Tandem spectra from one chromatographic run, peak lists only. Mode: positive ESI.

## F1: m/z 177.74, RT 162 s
Product m/z = 106.111 118.042 133.019 158.982 160.024
Relative intensity = 7 8 14 5 100

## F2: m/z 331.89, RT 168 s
Product m/z = 184.949 185.915 191.122 200.205 203.812 206.044 254.987 257.099 272.962 287.327 288.151 289.307 300.953 313.034
Relative intensity = 17 100 7 16 12 31 7 6 12 21 15 6 13 16

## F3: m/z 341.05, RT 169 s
Product m/z = 164.930 169.836 192.964 201.839 213.122 227.987 248.035 278.045 281.115 296.098 297.722 307.299 312.120 322.105
Relative intensity = 44 36 31 48 72 39 38 43 64 84 100 42 45 94

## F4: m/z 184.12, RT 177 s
Product m/z = 101.995 104.992 106.099 120.990 123.094 127.016 136.976 137.896 141.055 155.031 156.092 165.156 166.146 167.123
Relative intensity = 5 68 6 7 15 21 6 16 5 100 6 56 18 16

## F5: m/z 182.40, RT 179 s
Product m/z = 99.065 99.953 104.983 109.039 113.028 122.954 123.976 125.046 126.878 137.081 147.085 152.933 155.051 165.155
Relative intensity = 6 6 100 9 5 31 6 8 22 25 8 5 88 62

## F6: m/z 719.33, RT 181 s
Product m/z = 435.348 437.412 463.360 535.410 555.115 571.084 590.076 643.985 658.532 659.380 660.239 675.434 700.120 701.099
Relative intensity = 23 26 60 19 20 20 17 25 87 100 17 28 39 24

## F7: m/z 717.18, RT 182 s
Product m/z = 437.378 465.387 553.044 569.035 570.169 588.083 591.430 613.510 655.987 656.635 657.563 658.339 672.130 698.328
Relative intensity = 28 19 28 43 19 20 33 16 32 100 49 22 23 20

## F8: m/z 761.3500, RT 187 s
Product m/z = 441.306 478.450 480.407 506.441 569.074 577.586 597.094 598.204 613.114 673.254 701.398 702.576 717.517 742.232
Relative intensity = 14 14 15 20 19 17 18 21 23 19 100 16 28 19

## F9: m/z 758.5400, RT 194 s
Product m/z = 552.547 553.453 573.543 574.582 575.551 698.459 699.467
Relative intensity = 3 4 4 15 16 97 100

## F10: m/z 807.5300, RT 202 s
Product m/z = 457.348 479.336 508.422 522.367 523.471 524.392 550.398 625.571 661.180 748.980 749.635 761.724 763.499 765.460
Relative intensity = 21 9 20 100 8 8 10 14 15 22 31 9 35 11

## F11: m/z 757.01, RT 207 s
Product m/z = 572.527 573.568 631.524 695.576 696.456 697.434 698.491
Relative intensity = 18 7 11 14 100 40 4

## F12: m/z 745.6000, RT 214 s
Product m/z = 463.273 561.296 581.821 621.623 622.492 657.489 670.870 685.374 686.467 687.563 698.336 701.547 703.557 726.535
Relative intensity = 9 6 6 9 6 7 9 100 39 13 8 15 14 6

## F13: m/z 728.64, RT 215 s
Product m/z = 545.528 546.610 603.504 669.336 670.413
Relative intensity = 18 5 3 100 22

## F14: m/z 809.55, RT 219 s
Product m/z = 480.374 528.453 605.778 625.543 626.578 627.522 749.459 750.424 751.548 767.574
Relative intensity = 3 7 4 22 14 13 100 37 58 5

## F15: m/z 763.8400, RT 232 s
Product m/z = 415.304 437.429 441.294 463.497 478.284 479.286 480.342 481.391 506.305 507.351 508.422 621.586 719.538 720.546
Relative intensity = 27 10 41 9 18 11 38 12 90 16 12 12 100 23

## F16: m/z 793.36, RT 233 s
Product m/z = 373.332 465.218 509.306 510.429 511.851 538.287 651.694 652.650 733.562 734.554 735.317 749.390 750.472 751.535
Relative intensity = 12 31 33 10 14 18 11 8 17 8 6 100 33 72

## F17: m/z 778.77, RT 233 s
Product m/z = 441.469 494.307 496.389 497.387 522.291 523.344 524.483 595.503 653.601 718.610 719.467 734.529 735.464 736.508
Relative intensity = 7 14 60 7 100 16 10 18 10 28 60 15 59 11

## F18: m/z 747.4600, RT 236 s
Product m/z = 337.157 425.443 463.438 464.395 497.360 622.583 623.610 649.722 672.957 687.419 688.461 689.789 703.495 704.728
Relative intensity = 5 6 15 7 6 64 40 18 14 25 12 7 100 8

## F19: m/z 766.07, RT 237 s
Product m/z = 442.478 509.382 510.356 515.524 604.195 625.647 641.470 692.868 705.725 706.833 707.597 709.257 721.434 723.359
Relative intensity = 15 15 31 15 19 20 36 28 21 27 100 22 57 57

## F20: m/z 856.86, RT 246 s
Product m/z = 572.406 673.623 769.531 770.550 771.459 772.581 781.906 782.588 783.681 796.487 797.503 798.539 799.495 813.624
Relative intensity = 16 22 57 37 9 11 15 60 34 50 86 100 25 12

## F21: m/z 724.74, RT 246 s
Product m/z = 415.326 441.356 577.562 578.529 599.551 600.525 601.630 664.428 665.420 666.440 681.510
Relative intensity = 3 3 16 7 100 38 11 3 4 19 6

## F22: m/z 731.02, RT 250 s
Product m/z = 491.332 546.432 547.683 548.734 569.179 585.024 620.092 633.554 669.525 670.425 671.449 672.441 673.155 713.426
Relative intensity = 14 14 18 12 15 17 15 32 12 84 100 91 18 12

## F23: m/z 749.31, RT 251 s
Product m/z = 441.276 494.339 588.693 603.663 624.494 625.631 650.646 651.503 689.255 690.447 705.564 706.580 707.538 732.688
Relative intensity = 3 4 4 10 8 100 6 7 6 5 16 11 5 6

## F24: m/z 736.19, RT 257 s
Product m/z = 415.445 437.301 479.307 480.424 611.502 624.005 661.208 666.945 668.075 676.888 677.643 689.846 693.508 717.361
Relative intensity = 43 37 55 100 27 34 27 30 49 90 35 34 83 29

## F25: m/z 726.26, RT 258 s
Product m/z = 542.491 543.515 562.024 579.487 580.627 600.874 601.559 602.504 657.850 666.477 667.392 681.365 682.412 683.571
Relative intensity = 7 11 3 13 5 13 57 20 5 100 72 5 6 6

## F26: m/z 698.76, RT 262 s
Product m/z = 415.293 551.613 552.563 573.529 574.505 575.537 599.492 639.397
Relative intensity = 7 28 11 100 35 4 5 6

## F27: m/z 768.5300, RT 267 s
Product m/z = 465.286 485.280 563.595 585.464 586.441 605.256 643.517 644.608 645.479 701.235 709.471 710.445 725.409 726.594
Relative intensity = 16 12 4 14 5 4 13 9 25 4 100 48 31 21

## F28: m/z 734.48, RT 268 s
Product m/z = 605.312 621.386 649.002 649.924 659.866 664.954 665.901 674.268 675.316 689.846 691.065 691.781 715.334 716.359
Relative intensity = 33 28 27 34 37 52 35 96 100 28 36 36 39 77

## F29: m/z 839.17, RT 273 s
Product m/z = 487.344 488.351 489.395 508.377 509.367 552.299 553.379 554.385 556.300 654.548 777.754 778.527 794.503 795.525
Relative intensity = 22 30 16 25 34 45 85 29 21 18 16 100 83 84

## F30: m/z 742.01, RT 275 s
Product m/z = 437.277 463.455 465.335 485.395 577.898 578.644 599.572 615.589 616.403 617.351 681.476 682.500 683.598 697.390
Relative intensity = 12 7 13 9 10 10 23 7 19 21 100 8 18 94

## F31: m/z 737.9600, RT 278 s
Product m/z = 415.299 480.260 574.435 590.303 613.508 614.647 652.842 668.922 677.478 678.317 679.619 693.581 694.585 695.481
Relative intensity = 38 62 20 23 100 18 21 26 35 20 27 73 25 27

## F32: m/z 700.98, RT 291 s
Product m/z = 517.491 552.522 553.423 572.107 573.433 574.667 575.534 587.817 632.114 640.335 641.374 656.305 682.411 683.343
Relative intensity = 12 13 39 12 14 18 100 8 9 50 87 10 11 7

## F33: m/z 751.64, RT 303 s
Product m/z = 496.379 567.498 570.584 604.352 605.486 625.521 626.554 627.553 691.381 692.509 707.485 708.402 732.669 733.496
Relative intensity = 11 8 4 13 17 7 75 100 37 20 14 5 6 6

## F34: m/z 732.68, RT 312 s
Product m/z = 448.302 550.510 645.344 647.649 649.093 658.194 663.855 664.892 672.342 673.360 674.304 687.133 714.346 715.332
Relative intensity = 17 11 11 12 15 13 12 37 32 100 69 16 15 16

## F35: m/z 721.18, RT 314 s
Product m/z = 435.322 436.267 437.276 463.274 464.315 595.492 632.528 633.339 659.758 660.646 661.557 676.306 677.421 702.390
Relative intensity = 29 38 52 100 23 37 19 25 19 85 62 20 92 27

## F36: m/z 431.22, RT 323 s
Product m/z = 180.905 305.080 306.229 326.241 340.209 358.254 402.195 403.245
Relative intensity = 5 6 4 12 3 5 100 22

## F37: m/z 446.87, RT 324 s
Product m/z = 196.900 198.838 270.977 311.104 314.071 335.073 344.278 372.123 378.041 379.096 387.314 388.074 428.088 429.229
Relative intensity = 90 19 67 43 26 25 17 24 19 33 100 51 78 24

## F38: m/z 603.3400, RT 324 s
Product m/z = 491.386 492.337 493.432 498.271 528.305 530.250 534.378 541.268 543.257 556.326 557.260 558.418 574.266 575.397
Relative intensity = 38 12 13 25 41 19 13 20 25 100 45 44 45 21

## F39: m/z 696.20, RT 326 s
Product m/z = 413.409 549.583 550.617 571.426 572.447
Relative intensity = 3 15 6 100 29

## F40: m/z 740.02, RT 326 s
Product m/z = 577.341 615.419 616.569 679.340 680.425 681.506 695.388 696.481 697.633
Relative intensity = 6 100 13 7 11 20 8 4 8

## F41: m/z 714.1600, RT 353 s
Product m/z = 531.489 587.925 588.574 589.490 590.460 630.020 644.874 652.849 653.480 654.531 655.384 656.317 667.942 669.572
Relative intensity = 17 11 44 34 15 13 11 11 52 45 100 20 12 15

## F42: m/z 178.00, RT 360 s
Product m/z = 88.006 88.957 102.003 118.107 119.100 119.973 132.993 133.964 135.125 137.133 148.967 159.043 160.047 161.146
Relative intensity = 25 27 5 100 12 11 17 34 13 10 12 50 44 14

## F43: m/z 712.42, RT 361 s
Product m/z = 586.337 587.482 588.527 589.542 628.969 643.012 643.986 644.934 652.342 653.379 654.491 664.937 665.902 669.130
Relative intensity = 7 100 41 20 7 11 12 9 11 39 15 10 8 9

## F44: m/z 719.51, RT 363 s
Product m/z = 437.410 462.237 463.472 554.998 571.188 572.109 605.898 631.267 643.825 650.885 659.337 660.094 675.464 700.211
Relative intensity = 32 32 70 24 34 30 37 43 22 34 100 23 78 35

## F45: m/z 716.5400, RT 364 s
Product m/z = 533.557 552.175 568.069 605.042 631.958 633.047 647.135 648.034 649.045 656.366 657.378 658.377 670.000 671.146
Relative intensity = 10 9 13 10 9 14 11 19 15 39 100 19 15 8

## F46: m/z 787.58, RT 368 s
Product m/z = 603.512 604.501 727.433 728.463 729.494
Relative intensity = 11 5 100 35 6

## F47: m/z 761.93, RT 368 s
Product m/z = 441.372 476.167 478.433 506.332 614.087 637.596 638.599 701.286 703.603 717.446 718.902 719.592 742.475 743.586
Relative intensity = 62 51 37 74 36 59 38 66 42 90 44 100 47 43

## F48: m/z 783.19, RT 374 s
Product m/z = 577.502 599.519 600.612 723.476 724.453
Relative intensity = 3 22 10 100 34

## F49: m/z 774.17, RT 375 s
Product m/z = 589.381 648.807 649.639 650.598 713.436 714.424 715.393
Relative intensity = 4 5 11 5 100 41 17

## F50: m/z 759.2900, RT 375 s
Product m/z = 569.006 574.438 575.442 576.468 596.044 634.443 698.587 699.424 700.387 740.161
Relative intensity = 4 4 12 3 5 6 23 100 19 5

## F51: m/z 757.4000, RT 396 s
Product m/z = 551.566 573.520 574.619 697.428 698.425
Relative intensity = 4 16 7 100 32

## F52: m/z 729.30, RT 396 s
Product m/z = 545.542 581.196 582.247 604.208 604.898 653.640 654.323 655.244 669.409 670.542 671.484 684.693 685.548 700.324
Relative intensity = 12 12 11 8 13 7 12 8 100 46 36 9 10 46

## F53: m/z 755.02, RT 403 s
Product m/z = 571.534 572.551 694.663 695.427 696.523
Relative intensity = 25 8 13 100 35

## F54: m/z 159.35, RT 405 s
Product m/z = 59.974 83.087 90.950 101.039 115.054 116.096 141.049
Relative intensity = 90 5 27 100 7 4 11

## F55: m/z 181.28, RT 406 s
Product m/z = 87.865 112.153 120.967 135.965 136.873 137.955 141.032 149.145 152.084 162.973
Relative intensity = 4 6 39 100 6 29 6 8 21 13

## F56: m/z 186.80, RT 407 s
Product m/z = 59.908 74.100 81.908 86.032 118.100 126.975 167.940 169.051
Relative intensity = 4 6 7 3 3 29 100 32

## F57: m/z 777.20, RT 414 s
Product m/z = 343.285 457.430 480.361 494.392 496.396 522.278 653.505 694.063 716.344 717.493 718.509 733.525 734.809 735.503
Relative intensity = 11 15 15 23 37 100 15 9 10 26 20 12 10 48

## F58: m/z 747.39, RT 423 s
Product m/z = 462.282 464.342 554.942 583.121 659.560 661.395 664.120 687.496 688.958 703.206 703.970 705.491 729.147 730.236
Relative intensity = 56 51 67 59 76 61 50 88 73 75 100 92 58 53

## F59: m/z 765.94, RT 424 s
Product m/z = 443.255 480.457 508.480 619.568 637.191 640.784 641.580 697.008 705.426 706.807 718.937 721.436 722.512 746.610
Relative intensity = 29 33 30 19 15 18 64 22 42 20 15 100 30 22

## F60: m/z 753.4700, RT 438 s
Product m/z = 496.267 569.558 589.238 605.047 606.067 628.552 629.493 665.576 684.026 692.727 693.440 709.504 734.265 735.224
Relative intensity = 15 22 6 13 13 25 21 7 7 7 100 14 12 6

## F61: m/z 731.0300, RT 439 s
Product m/z = 547.546 548.534 568.139 569.048 584.164 585.104 646.965 662.968 663.993 670.475 671.435 672.495 685.045 713.395
Relative intensity = 13 7 7 8 12 14 7 11 8 39 100 50 7 7

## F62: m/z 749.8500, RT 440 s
Product m/z = 465.284 494.389 570.528 596.430 625.581 680.826 689.315 690.339 703.049 705.454 706.530 707.407 730.707 732.512
Relative intensity = 24 26 18 17 100 17 86 30 22 90 67 18 36 21

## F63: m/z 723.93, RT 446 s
Product m/z = 372.201 374.095 576.404 577.509 594.865 596.250 598.356 599.454 663.239 664.075 679.353 704.480 705.250 706.354
Relative intensity = 8 5 8 19 4 4 15 100 10 7 5 3 6 4

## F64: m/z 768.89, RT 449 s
Product m/z = 485.291 512.294 584.615 606.208 621.204 643.529 644.571 645.506 708.368 709.426 724.552 725.529 749.375 750.311
Relative intensity = 6 4 5 5 7 100 26 18 28 28 5 31 6 6

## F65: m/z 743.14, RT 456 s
Product m/z = 465.343 466.227 552.245 572.932 579.077 596.242 597.262 615.177 618.556 619.489 680.977 683.425 684.623 701.248
Relative intensity = 39 22 16 17 17 28 19 16 23 21 14 100 57 22

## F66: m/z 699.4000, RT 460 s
Product m/z = 515.451 517.436 552.514 553.553 573.745 574.586 575.512 576.481 600.652 639.250 640.227 641.415 655.394 681.657
Relative intensity = 12 18 36 13 20 99 21 11 8 59 21 100 20 10

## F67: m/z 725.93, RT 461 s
Product m/z = 578.656 579.700 599.846 600.589 601.547 665.380 666.481 667.399 681.449
Relative intensity = 14 5 14 100 33 7 33 5 4

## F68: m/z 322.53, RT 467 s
Product m/z = 133.931 163.205 164.115 176.151 180.983 187.095 230.770 251.186 262.850 279.981 283.175 290.169 290.896 299.289
Relative intensity = 34 29 28 100 55 29 32 58 51 60 31 51 39 36

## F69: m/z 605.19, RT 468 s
Product m/z = 493.099 520.101 521.005 534.236 535.993 537.054 537.985 545.218 546.120 558.147 559.031 560.195 586.209 587.200
Relative intensity = 17 32 22 19 56 50 22 86 36 36 21 100 27 22

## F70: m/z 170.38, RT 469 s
Product m/z = 110.938 113.077 124.984 152.024 153.063 154.124
Relative intensity = 15 4 11 100 14 6

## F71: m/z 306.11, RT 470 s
Product m/z = 165.042 170.124 221.046 232.136 238.133 244.158 246.005 247.041 248.024 260.983 262.161 277.020 287.032 288.177
Relative intensity = 61 36 32 42 100 36 38 48 51 32 63 58 78 84

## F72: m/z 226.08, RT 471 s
Product m/z = 166.987 168.035 182.847 207.040 208.076 209.100
Relative intensity = 8 13 3 100 29 3

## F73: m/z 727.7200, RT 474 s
Product m/z = 305.168 373.318 543.482 545.531 602.485 603.427 623.374 653.235 667.430 668.439 669.375 680.304 699.284 700.323
Relative intensity = 5 4 6 17 9 10 7 12 35 15 100 5 21 4

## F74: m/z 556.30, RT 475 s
Product m/z = 305.153 413.142 430.198 431.497 433.185 437.262 451.276 483.583 495.337 509.185 527.319 528.288 529.237 538.476
Relative intensity = 5 6 12 4 6 4 12 6 6 5 100 30 6 10

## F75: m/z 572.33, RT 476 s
Product m/z = 305.329 446.034 447.310 449.497 481.750 512.848 513.533 527.224 529.014 542.743 543.421 544.263 554.032 554.893
Relative intensity = 57 37 100 49 34 52 74 96 33 45 93 57 43 32

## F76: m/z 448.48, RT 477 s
Product m/z = 198.942 280.292 364.085 380.085 388.051 389.099 390.100 391.290 403.203 404.084 405.101 429.143 430.119 431.120
Relative intensity = 26 34 28 36 75 100 47 61 33 35 51 41 69 70

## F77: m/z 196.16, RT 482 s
Product m/z = 88.994 132.997 135.132 139.032 151.063 167.048 177.123 178.140 178.993
Relative intensity = 11 9 3 4 4 8 100 38 7

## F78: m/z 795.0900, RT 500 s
Product m/z = 465.370 495.400 496.461 509.275 510.345 512.306 522.425 537.439 538.405 669.641 749.003 750.452 751.461 775.661
Relative intensity = 62 25 19 100 17 16 13 12 58 25 18 41 49 20

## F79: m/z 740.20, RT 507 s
Product m/z = 615.470 616.602 680.402 681.465 721.223
Relative intensity = 100 16 9 14 3

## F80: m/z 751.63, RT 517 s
Product m/z = 494.227 495.552 570.462 588.490 626.373 627.493 663.349 665.226 691.466 692.413 693.346 707.325 732.808 733.724
Relative intensity = 45 44 40 44 41 98 47 24 26 43 33 100 39 42

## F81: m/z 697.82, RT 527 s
Product m/z = 415.352 550.545 551.595 571.688 572.541 573.495 628.861 637.354 638.322 653.324 678.426
Relative intensity = 6 6 28 5 44 100 4 10 4 3 4

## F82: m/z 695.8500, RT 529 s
Product m/z = 410.182 438.359 549.366 570.721 571.686 572.568 582.991 621.251 628.108 635.171 637.324 650.451 651.396 676.424
Relative intensity = 32 27 31 50 100 46 21 29 24 22 22 22 42 32

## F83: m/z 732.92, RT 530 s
Product m/z = 448.244 453.206 478.168 569.189 584.936 586.120 607.656 645.343 671.539 672.384 673.281 689.618 713.491 714.408
Relative intensity = 25 57 40 27 29 35 39 45 37 100 36 39 24 40

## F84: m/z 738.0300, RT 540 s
Product m/z = 415.285 480.304 481.347 613.473 614.485 652.925 662.988 668.906 677.468 678.307 679.349 693.560 694.523 695.517
Relative intensity = 18 28 16 100 15 27 19 23 26 31 47 28 17 21

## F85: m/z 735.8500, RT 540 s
Product m/z = 452.168 479.243 480.400 589.221 590.146 608.265 611.434 612.573 652.072 667.938 676.376 677.382 693.507 718.460
Relative intensity = 19 19 37 16 16 18 25 20 25 31 40 100 51 28

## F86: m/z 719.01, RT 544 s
Product m/z = 435.341 437.305 463.267 535.370 593.535 631.423 643.928 649.858 657.341 658.383 659.388 675.441 699.598 700.484
Relative intensity = 8 9 16 10 17 12 13 9 12 100 71 17 12 17

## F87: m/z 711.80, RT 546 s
Product m/z = 529.473 549.853 564.501 565.640 571.744 586.592 587.480 588.466 647.030 651.313 652.438 653.356 669.176 694.238
Relative intensity = 12 15 28 14 12 31 100 43 11 21 30 45 37 18

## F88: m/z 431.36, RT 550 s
Product m/z = 181.040 239.875 255.085 273.034 298.064 305.291 311.344 326.309 358.114 371.217 371.913 402.211 403.216 412.016
Relative intensity = 36 18 17 6 5 9 9 12 6 7 10 100 17 9

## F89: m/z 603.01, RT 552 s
Product m/z = 478.392 491.306 528.178 534.260 541.278 542.214 543.276 544.097 556.298 557.468 559.455 574.208 583.973 584.590
Relative intensity = 5 27 16 21 24 6 13 6 100 5 4 8 9 5

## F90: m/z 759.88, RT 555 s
Product m/z = 574.535 575.553 635.676 698.746 699.480 700.461 701.399 717.319
Relative intensity = 5 16 4 25 100 23 11 4

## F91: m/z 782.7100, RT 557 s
Product m/z = 577.556 599.579 600.641 723.435 724.502
Relative intensity = 4 19 10 100 29

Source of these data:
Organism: Mus musculus
Instrument: LTQ FT
Run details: material: motor pool tissue section
Dataset: mouse embryo tissue section nanoDESI data dependent collection
